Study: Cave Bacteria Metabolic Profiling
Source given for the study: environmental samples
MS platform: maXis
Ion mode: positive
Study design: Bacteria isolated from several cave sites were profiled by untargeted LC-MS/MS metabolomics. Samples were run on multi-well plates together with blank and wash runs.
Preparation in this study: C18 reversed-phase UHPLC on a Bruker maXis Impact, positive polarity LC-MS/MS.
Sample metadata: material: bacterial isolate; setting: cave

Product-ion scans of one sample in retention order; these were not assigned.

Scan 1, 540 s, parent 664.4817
97.107  191; 133.099  161; 211.205  243; 255.159  176; 256.247  156; 301.172  166; 327.225  161; 328.093  161; 338.983  161; 351.243  174; 359.068  156; 366.271  198; 521.441  288; 523.468  729; 524.472  429; 554.777  154; 622.030  999; 623.023  444

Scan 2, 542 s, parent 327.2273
135.118  100; 136.083  93; 151.035  113; 156.096  110; 173.098  110; 183.109  105; 185.102  108; 186.036  105; 210.123  107; 221.132  123; 232.044  95; 255.125  100; 267.170  100; 271.214  100; 296.341  105; 325.211  138; 325.256  98; 327.226  999

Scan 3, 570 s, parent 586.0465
71.096  118; 119.050  112; 153.125  110; 195.087  112; 262.115  153; 267.267  118; 328.229  131; 352.024  133; 373.959  123; 411.979  121; 455.985  154; 475.988  146; 495.989  121; 558.015  999; 559.012  271; 582.892  174; 583.410  182; 586.039  241

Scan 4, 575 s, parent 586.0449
120.084  75; 252.932  69; 255.216  67; 272.948  68; 274.936  113; 285.815  73; 292.191  68; 305.196  114; 331.203  70; 393.972  150; 413.976  104; 455.989  130; 475.998  135; 558.014  999; 559.020  149; 582.899  151; 583.895  102; 586.038  350

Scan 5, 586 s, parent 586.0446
97.066  94; 123.993  99; 147.953  94; 166.104  85; 322.239  92; 332.924  106; 336.947  92; 388.409  92; 413.981  135; 419.122  94; 455.989  231; 475.998  93; 493.995  97; 539.000  103; 540.030  86; 558.012  999; 559.018  354; 586.039  340

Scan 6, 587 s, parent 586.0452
104.009  124; 146.063  131; 189.167  113; 227.925  108; 256.167  123; 270.912  108; 329.954  110; 331.953  269; 393.977  120; 396.101  116; 413.970  120; 455.990  158; 475.994  264; 496.009  123; 538.002  161; 558.015  999; 559.022  138; 586.050  285

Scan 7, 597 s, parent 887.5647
97.099  17; 123.120  16; 136.062  18; 166.165  17; 302.819  16; 321.219  18; 328.975  16; 369.250  18; 370.253  24; 388.280  38; 494.833  17; 549.512  17; 576.407  20; 644.126  17; 654.087  17; 725.529  23; 885.671  18; 887.566  999

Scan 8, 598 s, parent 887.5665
124.125  9; 128.044  17; 145.053  9; 225.219  14; 231.196  10; 243.233  12; 299.260  12; 369.263  27; 370.277  11; 371.267  11; 387.272  13; 388.272  28; 623.032  9; 651.669  10; 725.507  40; 726.515  10; 877.986  9; 887.567  999

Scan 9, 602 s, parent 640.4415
79.054  128; 111.118  79; 114.129  89; 133.091  91; 137.130  88; 146.094  81; 155.075  77; 160.911  76; 207.065  76; 216.021  93; 227.176  79; 273.102  89; 325.207  80; 327.229  117; 357.243  83; 563.382  79; 637.404  101; 640.440  999

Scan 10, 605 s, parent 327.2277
80.944  123; 84.093  161; 88.076  134; 95.013  116; 121.067  134; 151.100  125; 157.096  184; 160.082  138; 167.078  118; 188.102  113; 197.112  116; 213.214  166; 226.096  116; 238.093  113; 256.270  184; 284.296  202; 325.201  266; 327.225  999

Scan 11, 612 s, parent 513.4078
182.064  59; 208.171  59; 246.190  64; 265.126  71; 273.188  60; 283.263  65; 290.221  64; 311.153  62; 315.160  75; 327.231  71; 336.801  63; 382.805  60; 397.800  83; 408.786  60; 444.800  62; 511.391  67; 511.433  71; 513.408  999

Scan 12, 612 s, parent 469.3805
110.069  79; 155.082  95; 161.019  79; 162.975  89; 168.095  78; 177.093  75; 189.128  78; 191.104  75; 191.148  81; 215.076  84; 234.073  83; 301.258  89; 335.216  85; 387.172  83; 421.249  84; 466.519  91; 467.535  79; 469.383  999
